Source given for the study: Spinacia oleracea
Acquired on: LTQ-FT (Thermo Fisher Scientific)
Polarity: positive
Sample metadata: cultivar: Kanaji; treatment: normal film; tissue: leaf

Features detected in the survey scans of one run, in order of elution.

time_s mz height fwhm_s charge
2647 552.839 1.1e4 22 -
2647 921.385 7.5e3 19 -
2647 502.586 7.3e3 22 -
2647 425.264 6.9e3 10 -
2649 551.854 8.8e3 18 -
2651 236.184 2.1e4 10 -
2651 1105.613 9.1e3 18 -
2651 921.360 8.2e3 35 -
2651 933.638 7.4e3 40 -
2661 551.855 7.2e3 36 2
2661 818.915 6.8e3 8 -
2663 308.001 1.6e4 49 -
2663 932.634 1.5e4 46 -
2665 915.606 9.0e3 44 -
2665 368.548 6.8e3 24 -
2667 394.861 7.5e3 16 -
2669 614.241 1.4e4 32 -
2669 552.818 1.2e4 36 -
2671 502.553 8.1e3 24 -
2673 789.737 1.2e4 73 -
2673 381.036 8.5e3 90 -
2673 460.684 8.4e3 46 -
2675 591.500 1.3e4 50 -
2675 691.035 8.9e3 14 -
2675 311.995 6.8e3 20 -
2677 853.810 7.1e3 26 -
2679 638.441 1.3e4 28 1
2681 960.578 1.2e4 98 -
2681 368.543 8.1e3 10 -
2683 541.282 1.5e4 22 -
2683 614.223 1.3e4 16 -
2683 552.802 1.2e4 14 -
2683 975.548 1.2e4 112 -
2683 1286.704 1.2e4 88 -
2683 425.240 1.2e4 35 -
2683 460.670 8.9e3 12 -
2683 502.547 8.3e3 24 -
2685 1279.713 1.8e4 86 -
2685 308.001 1.7e4 18 1
2687 468.310 1.2e4 16 1
2687 204.498 1.1e4 18 -
2687 690.990 7.5e3 17 -
2689 236.184 1.9e4 13 -
2689 976.551 8.3e3 100 -
2691 309.998 1.9e4 32 -
2691 335.258 1.1e4 35 -
2691 394.873 9.8e3 58 -
2693 1133.747 2.3e4 100 1
2693 1279.212 2.1e4 88 -
2693 690.976 1.4e4 11 -
2693 1007.646 1.1e4 77 -
2693 596.477 7.2e3 22 -
2695 959.574 1.9e4 104 -
2695 940.600 9.0e3 61 -
2700 853.477 1.4e4 41 -
2700 204.498 1.4e4 46 3
2700 541.282 1.3e4 11 -
2700 954.575 9.3e3 90 -
2700 616.494 7.3e3 44 -
2702 595.474 2.0e4 59 -
2702 691.003 1.8e4 13 -
2702 614.230 1.8e4 19 -
2702 552.808 1.7e4 15 -
2702 789.721 1.4e4 38 -
2702 394.866 1.3e4 42 -
2702 502.554 1.1e4 15 -
2702 460.675 1.1e4 15 -
2702 551.426 1.0e4 49 -
2702 368.544 9.3e3 38 -
2704 613.468 2.2e4 63 1
2704 757.527 1.8e4 69 -
2704 236.184 1.8e4 9 -
2704 1105.593 1.1e4 62 -
2704 425.236 1.0e4 15 -
2704 1287.707 9.7e3 88 1
2704 1274.929 9.2e3 38 1
2706 1103.706 2.3e4 448 1
2706 691.014 1.7e4 51 -
2706 306.741 1.4e4 57 2
2706 937.551 1.4e4 67 -
2706 350.117 1.3e4 28 -
2706 921.336 9.9e3 62 -
2706 387.767 9.7e3 59 -
2706 551.352 8.4e3 11 -
2706 614.211 6.8e3 9 -
2708 654.511 2.7e4 65 1
2708 394.869 1.1e4 21 -
2708 425.243 1.0e4 21 -
2708 502.559 1.0e4 27 -
2708 460.680 9.3e3 25 -
2708 853.811 8.9e3 38 -
2710 468.793 8.5e3 59 -
2710 596.477 7.8e3 50 -
2710 1165.339 7.4e3 44 -
2712 614.247 1.8e4 23 -
2712 691.029 1.8e4 21 -
2712 552.823 1.5e4 27 -
2712 425.255 1.1e4 11 -
2712 502.572 1.1e4 11 -
2712 1021.660 9.5e3 69 -
2712 460.691 9.3e3 11 -
2712 938.554 8.0e3 67 -
2712 996.629 7.2e3 59 1
2713 853.143 1.8e4 79 1
2713 775.511 1.7e4 69 1
2713 311.995 1.0e4 27 -
2713 1261.700 8.4e3 46 -
2715 308.001 1.9e4 32 -
2717 1280.215 1.1e4 84 -
2717 758.530 9.9e3 69 -
2717 335.259 9.3e3 13 -
2719 552.829 1.0e4 11 -
2719 615.406 7.9e3 102 -
2719 1008.649 6.8e3 75 -
2721 551.353 7.1e3 30 -
2723 1314.623 7.7e3 63 1
2725 852.809 1.6e4 65 -
2725 381.036 9.1e3 11 -
2727 309.998 2.0e4 40 1
2727 1278.710 1.7e4 86 -
2727 690.989 1.3e4 8 -
2727 614.213 1.2e4 13 -
2727 552.794 1.2e4 13 -
2727 394.857 8.4e3 21 -
2727 425.229 8.1e3 17 -
2727 968.635 7.7e3 55 -
2729 236.184 2.4e4 29 -
2729 691.022 1.5e4 8 -
2729 425.250 9.4e3 19 -
2729 502.566 9.1e3 29 -
2729 460.686 8.7e3 23 -
2731 394.876 1.2e4 49 -
2731 335.259 7.8e3 16 -
2733 691.003 1.5e4 8 -
2733 425.237 1.0e4 8 -
2733 921.326 7.9e3 12 -
2734 308.001 2.0e4 39 -
2734 350.118 1.3e4 21 -
2734 506.325 1.2e4 16 1
2734 784.478 1.2e4 25 1
2736 502.556 1.0e4 12 -
2736 460.677 8.4e3 12 -
2738 309.998 1.6e4 12 -
2738 394.870 1.1e4 25 -
2738 1381.980 8.2e3 14 -
2742 236.184 1.9e4 16 -
2742 915.607 8.9e3 48 -
2742 502.565 8.6e3 28 -
2744 541.282 1.6e4 48 -
2744 496.341 1.2e4 24 -
2744 381.036 7.0e3 41 -
2746 614.253 1.2e4 10 -
2746 394.877 8.9e3 22 -
2746 425.259 7.8e3 16 -
2748 460.687 7.5e3 20 -
2750 552.820 1.1e4 22 -
2752 753.553 1.5e4 68 1
2752 691.042 1.3e4 18 -
2752 614.262 1.1e4 14 -
2752 552.836 9.8e3 31 -
2752 394.885 8.4e3 14 -
2755 309.998 1.5e4 25 1
2755 591.500 1.3e4 76 -
2755 789.759 1.0e4 14 -
2757 338.342 8.7e3 17 -
2757 691.050 8.3e3 19 -
2759 789.771 8.9e3 21 -
2759 552.853 8.7e3 17 -
2759 614.284 7.7e3 15 -
2759 691.069 7.5e3 15 -
2759 921.397 6.9e3 10 -
2759 425.274 6.9e3 15 -
2761 394.898 8.7e3 15 -
2761 1105.664 6.9e3 10 -
2763 308.001 1.6e4 10 -
2763 583.416 1.4e4 15 1
2763 599.411 8.3e3 45 -
2767 932.634 1.6e4 63 -
2769 812.420 7.4e3 84 -
2771 691.017 1.1e4 10 -
2771 614.240 9.6e3 8 -
2771 789.728 9.1e3 18 -
2771 425.246 7.8e3 12 -
2773 617.421 1.1e4 43 -
2773 933.637 8.8e3 55 -
2773 1105.635 7.4e3 16 -
2775 425.256 7.3e3 26 -
2777 551.855 8.1e3 60 -
2777 502.572 7.6e3 20 -
2777 381.036 7.3e3 14 -
2777 460.694 7.3e3 28 -
2779 308.001 1.7e4 28 1
2779 614.272 1.4e4 8 -
2779 691.057 1.3e4 10 -
2779 552.847 1.1e4 10 -
2779 425.271 9.2e3 8 -
2779 460.710 8.7e3 12 -
2779 502.588 8.6e3 12 -
2781 541.283 1.6e4 35 -
2783 811.920 2.1e4 106 -
2783 483.273 7.3e3 32 -
2785 552.829 1.1e4 28 -
2789 552.822 7.1e3 10 -
2791 236.184 2.1e4 34 -
2791 614.262 1.2e4 22 -
2791 691.046 1.2e4 39 -
2791 551.353 1.1e4 104 -
2791 789.761 1.0e4 22 -
2793 921.415 7.7e3 14 -
2795 614.271 1.2e4 39 -
2795 552.851 9.3e3 6 -
2797 350.117 1.8e4 61 -
2797 381.036 6.8e3 30 -
2799 460.699 8.1e3 46 -
2799 1382.045 7.1e3 22 -
2801 691.057 1.1e4 40 -
2801 394.895 7.4e3 40 -
2803 660.425 7.9e3 16 1
2803 963.605 7.6e3 32 1
2805 617.515 2.0e4 55 -
2807 614.286 9.3e3 18 -
2807 789.791 8.1e3 18 -
2807 552.860 7.8e3 10 -
2809 958.650 2.6e4 49 1
2809 541.282 1.9e4 32 -
2811 691.067 9.7e3 22 -
2811 941.622 9.7e3 51 1
2813 779.569 1.8e4 57 1
2813 618.519 1.0e4 49 -
2813 614.279 8.1e3 18 -
2813 552.846 7.5e3 22 -
2815 350.118 1.6e4 31 -
2815 691.027 1.1e4 14 -
2817 236.184 1.7e4 22 -
2817 536.381 7.0e3 12 -
2821 308.001 1.9e4 24 -
2821 541.283 1.3e4 33 -
2821 552.837 9.0e3 14 -
2821 768.564 7.9e3 47 1
2821 311.995 7.0e3 45 -
2821 460.699 6.8e3 20 -
2823 469.355 1.2e4 102 -
2825 635.432 2.7e4 20 1
2825 618.424 8.8e3 25 -
2825 381.036 8.2e3 49 -
2827 691.036 1.3e4 24 -
2827 921.371 7.4e3 36 -
2827 1105.636 7.0e3 33 -
2827 425.260 7.0e3 20 -
2829 583.416 1.4e4 16 1
2829 643.242 8.3e3 10 1
2831 236.184 1.8e4 17 -
2833 579.285 6.9e3 23 1
2835 1072.573 8.4e3 15 -
2835 425.252 8.0e3 6 -
2838 1184.171 2.7e4 72 1
2838 552.810 1.2e4 22 -
2838 789.723 1.2e4 15 -
2838 502.558 9.5e3 49 -
2838 1072.239 9.0e3 19 -
2838 921.338 8.9e3 13 -
2838 394.870 8.4e3 19 -
2842 785.463 1.9e4 81 -
2842 292.726 1.1e4 13 -
2842 195.154 9.3e3 13 -
2844 1184.672 2.1e4 72 -
2844 236.184 1.6e4 13 1
2844 614.252 1.5e4 17 -
2844 691.032 1.4e4 11 -
2844 552.828 1.2e4 11 -
2844 394.878 1.0e4 47 -
2844 502.572 9.1e3 29 -
2844 460.693 8.0e3 15 -
2848 309.998 2.2e4 60 -
2850 552.816 1.3e4 24 -
2850 1097.622 9.7e3 64 -
2850 1382.001 9.4e3 25 -
2850 335.258 7.6e3 11 -
2852 691.010 1.5e4 33 -
2852 790.116 8.9e3 17 -
2852 789.765 7.2e3 15 -
2853 764.506 1.3e4 66 -
2853 460.684 1.0e4 15 -
2853 502.564 1.0e4 15 -
2853 425.246 1.0e4 37 -
2853 368.547 7.9e3 13 -
2855 602.430 2.5e4 30 1
2855 1357.792 2.2e4 54 1
2855 552.839 9.7e3 19 -
2855 382.265 7.5e3 68 2
2855 792.564 7.5e3 30 -
2857 769.489 2.7e4 78 -
2857 586.441 1.3e4 39 -
2857 748.484 1.1e4 41 1
2857 807.548 1.0e4 48 -
2857 691.047 9.6e3 22 -
2857 750.516 9.3e3 41 -
2857 307.227 7.6e3 9 -
2859 617.422 2.0e4 66 -
2859 292.726 1.7e4 17 2
2859 335.259 1.2e4 30 -
2859 394.867 1.0e4 20 -
2859 425.240 8.5e3 28 -
2861 729.496 2.4e4 41 -
2861 195.154 1.5e4 18 3
2861 909.560 1.2e4 39 1
2861 292.730 7.7e3 43 2
2861 368.540 6.9e3 22 -
2863 806.544 2.1e4 45 -
2863 249.174 9.6e3 45 -
2863 568.446 9.4e3 35 -
2863 690.992 9.0e3 20 -
2863 460.681 8.5e3 45 -
2863 588.462 8.0e3 35 -
2863 368.552 7.7e3 36 -
2864 585.438 2.7e4 46 -
2864 817.560 2.3e4 52 1
2864 308.001 2.1e4 28 -
2864 779.553 1.9e4 48 -
2864 1041.784 1.4e4 46 -
2864 307.227 6.9e3 13 -
2866 1497.020 2.1e4 33 1
2866 1122.542 2.1e4 52 1
2866 747.481 2.0e4 46 -
2866 292.726 1.9e4 20 -
2866 236.184 1.7e4 24 -
2866 614.233 1.4e4 37 -
2866 789.720 1.2e4 28 -
2866 373.752 9.0e3 45 -
2866 394.858 8.0e3 17 -
2868 567.443 2.8e4 39 -
2868 195.154 1.5e4 13 -
2868 789.780 1.2e4 68 -
2868 730.499 1.1e4 48 1
2868 311.995 8.0e3 30 -
2868 425.233 6.9e3 17 -
2870 691.022 1.6e4 28 -
2870 1042.787 1.2e4 37 1
2870 394.872 1.1e4 22 -
2870 921.352 9.6e3 15 -
2870 834.575 9.2e3 37 -
2872 309.998 2.2e4 24 -
2875 770.492 1.4e4 78 -
2879 691.046 1.6e4 7 -
2879 614.265 1.5e4 7 -
2879 552.839 1.4e4 13 -
2879 789.756 1.3e4 13 -
2879 1055.761 6.9e3 43 -
2881 1183.668 1.9e4 74 -
2881 460.699 1.0e4 13 -
2881 502.578 1.0e4 11 -
2883 309.998 1.8e4 21 -
2883 691.034 1.6e4 17 -
2883 614.257 1.5e4 9 -
2883 1096.618 1.5e4 68 -
2883 552.832 1.3e4 15 -
2883 583.416 1.1e4 15 1
2883 394.883 1.0e4 7 -
2883 786.466 9.4e3 80 -
2883 425.257 9.3e3 17 -
2885 381.036 8.7e3 52 -
2887 789.740 1.1e4 21 -
2887 460.687 8.1e3 21 -
2889 394.890 8.5e3 13 -
2889 460.705 8.0e3 8 -
2889 502.582 7.6e3 12 -
2890 1105.674 8.0e3 11 -
2890 691.060 7.7e3 23 -
2892 541.283 1.3e4 36 -
2892 425.251 8.5e3 19 -
2896 691.024 1.4e4 19 -
2896 614.245 1.2e4 21 -
2896 552.823 1.1e4 17 -
2896 394.877 8.8e3 19 -
2896 921.359 8.5e3 29 -
2898 469.354 8.0e3 27 1
2902 691.047 1.3e4 10 -
2902 614.266 1.3e4 13 -
2902 789.764 1.1e4 13 -
2902 394.889 8.8e3 10 -
2902 425.263 8.1e3 12 -
2904 236.184 1.9e4 27 -
2904 552.843 1.1e4 11 -
2904 460.704 7.9e3 12 -
2906 469.355 8.5e3 51 -
2906 502.586 8.3e3 35 -
2908 309.998 1.9e4 23 -
2910 551.353 9.7e3 89 -
2914 541.283 1.3e4 19 -
2914 1105.669 7.2e3 25 -
2916 522.357 9.6e3 47 1
2916 789.736 8.8e3 12 -
2916 394.874 6.9e3 19 -
2920 308.001 2.0e4 12 1
2922 691.065 1.3e4 18 -
2922 614.279 1.2e4 8 -
2922 552.853 1.1e4 21 -
2922 840.503 9.7e3 117 1
2922 789.780 9.1e3 16 -
2922 425.274 7.5e3 8 -
